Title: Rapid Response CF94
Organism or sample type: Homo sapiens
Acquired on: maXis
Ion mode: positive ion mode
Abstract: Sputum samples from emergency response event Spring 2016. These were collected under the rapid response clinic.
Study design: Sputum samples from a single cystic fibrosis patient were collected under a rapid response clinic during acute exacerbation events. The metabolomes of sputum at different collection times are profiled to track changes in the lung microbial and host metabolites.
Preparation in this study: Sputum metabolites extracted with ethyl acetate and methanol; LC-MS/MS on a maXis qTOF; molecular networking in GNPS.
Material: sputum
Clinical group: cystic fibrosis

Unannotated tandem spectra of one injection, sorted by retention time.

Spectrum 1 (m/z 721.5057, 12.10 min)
m/e  rel. int.
361.2710  100
666.4785  69
184.0714  51
164.0091  37
542.4946  26
365.2644  21
681.4893  19
719.8218  18
199.1522  18
362.2715  18

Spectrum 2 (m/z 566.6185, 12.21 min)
m/e  rel. int.
282.3125  100
283.3193  22
254.2808  21
566.6262  18
268.2974  16
520.5801  16
311.2915  15
240.2658  15
510.5551  14
564.6143  10

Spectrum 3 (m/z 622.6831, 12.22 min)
m/e  rel. int.
282.3119  100
283.3158  53
254.2798  52
423.3208  27
492.5503  27
270.3177  24
353.2008  24
144.0808  23
105.0026  22
340.1736  20

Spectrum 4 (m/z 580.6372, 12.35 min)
m/e  rel. int.
254.2828  100
282.3131  86
492.5484  22
255.2814  13
493.5526  13
296.3299  12
510.5611  11
511.5559  10
283.3218  10
237.1071  9

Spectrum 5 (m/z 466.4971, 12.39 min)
m/e  rel. int.
466.4953  100
258.2739  12
404.2257  9
295.1966  8
255.2872  8
205.0892  8
228.2261  8
139.1587  8
261.0648  8
235.1296  7

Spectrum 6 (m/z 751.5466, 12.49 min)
m/e  rel. int.
361.2705  100
390.2706  47
164.0057  44
389.3015  24
203.1783  23
362.2760  22
387.2925  21
704.4761  20
751.5370  20
133.0853  18

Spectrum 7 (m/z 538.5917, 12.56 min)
m/e  rel. int.
282.3127  100
254.2836  92
492.5424  52
536.5758  37
268.2991  21
255.2836  20
240.2645  18
482.5286  16
409.1628  15
493.5521  13

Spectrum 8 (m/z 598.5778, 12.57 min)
m/e  rel. int.
311.2930  100
312.2924  28
598.5779  24
539.5871  18
104.0702  18
388.3434  13
122.0816  12
493.5558  10
595.2559  9
509.2405  8

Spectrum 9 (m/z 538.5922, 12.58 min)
m/e  rel. int.
254.2820  100
282.3122  89
536.5738  55
492.5491  37
283.3211  28
255.2832  17
264.2641  17
268.2979  14
240.2651  14
493.5491  14

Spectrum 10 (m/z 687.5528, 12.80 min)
m/e  rel. int.
687.5586  100
411.3440  41
685.4342  34
405.2914  28
383.3098  18
409.3267  18
619.5222  18
617.5260  17
656.3591  16
269.2509  16

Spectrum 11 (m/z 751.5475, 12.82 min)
m/e  rel. int.
361.2714  100
164.0073  38
390.2709  28
203.1754  27
707.4955  26
388.2943  25
364.2583  23
390.3062  23
695.5146  15
184.0733  14

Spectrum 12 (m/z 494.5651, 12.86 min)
m/e  rel. int.
494.5665  100
123.0421  15
251.1177  14
251.0862  12
193.0143  11
95.0910  11
491.4476  11
198.2241  9
254.2899  9
214.0865  9

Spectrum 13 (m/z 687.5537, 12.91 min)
m/e  rel. int.
687.5500  100
685.4368  44
135.0072  18
411.3321  17
685.6561  17
124.0894  15
405.3012  14
684.4321  14
515.2219  14
401.1946  13

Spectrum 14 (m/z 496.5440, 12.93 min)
m/e  rel. int.
494.5650  100
496.5428  88
240.2640  27
237.1071  26
478.5305  21
242.2925  19
428.4036  17
126.1256  16
123.0816  16
177.1641  15

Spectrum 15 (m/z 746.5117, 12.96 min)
m/e  rel. int.
746.5067  100
164.0068  100
703.4678  45
361.2719  42
184.0715  39
603.5329  33
120.9663  31
704.4678  31
145.9968  29
185.0750  28

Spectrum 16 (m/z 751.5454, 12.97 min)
m/e  rel. int.
361.2720  100
362.2747  52
164.0082  48
390.2793  35
389.3000  34
707.5097  34
203.1786  32
387.2900  32
184.0703  29
146.9813  28

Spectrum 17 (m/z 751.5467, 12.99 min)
m/e  rel. int.
361.2713  100
389.3022  52
164.0056  51
387.2847  48
390.2719  27
305.2800  23
362.2764  23
121.1003  22
107.0863  21
391.2736  20

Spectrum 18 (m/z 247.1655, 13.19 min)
m/e  rel. int.
124.0861  100
148.0858  21
125.0883  19
107.0820  17
188.1002  13
68.9487  13
135.0922  13
123.0901  13
149.0751  13
161.1043  12

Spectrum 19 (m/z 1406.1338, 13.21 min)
m/e  rel. int.
703.5750  100
704.5788  71
184.0728  56
705.5677  17
74.8992  15
104.1124  15
1406.1199  13
726.5510  11
725.5476  11
1250.5684  10

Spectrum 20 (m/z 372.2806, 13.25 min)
m/e  rel. int.
362.2586  100
124.0858  98
264.2660  97
240.0287  73
104.1107  69
184.0723  60
362.7579  56
258.0374  49
162.9436  47
265.2709  41

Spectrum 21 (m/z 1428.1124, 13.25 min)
m/e  rel. int.
703.5725  100
704.5762  68
675.5436  23
705.5753  20
704.9299  13
1406.9843  12
185.0676  12
104.1124  11
1229.8694  10
184.0684  10

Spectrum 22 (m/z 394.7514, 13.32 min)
m/e  rel. int.
371.7666  100
184.0741  54
357.2443  51
372.2672  47
162.9456  42
258.0393  41
373.2716  40
364.2505  37
264.2637  36
257.1612  35

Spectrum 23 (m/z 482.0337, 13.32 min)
m/e  rel. int.
184.0706  100
371.7705  44
421.2235  25
341.3003  24
104.1146  18
221.1211  17
95.9538  15
250.9451  15
305.1038  15
373.2527  15

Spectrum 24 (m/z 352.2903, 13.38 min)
m/e  rel. int.
184.0719  100
264.2657  92
265.2667  20
125.0012  11
104.1091  8
185.0742  8
211.0093  6
266.2710  6
256.2616  6
246.9119  5

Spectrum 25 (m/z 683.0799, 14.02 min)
m/e  rel. int.
622.0276  100
623.0341  25
384.9497  23
622.1497  15
455.8172  14
487.0383  14
531.2612  14
400.9585  14
185.0405  13
306.8453  13
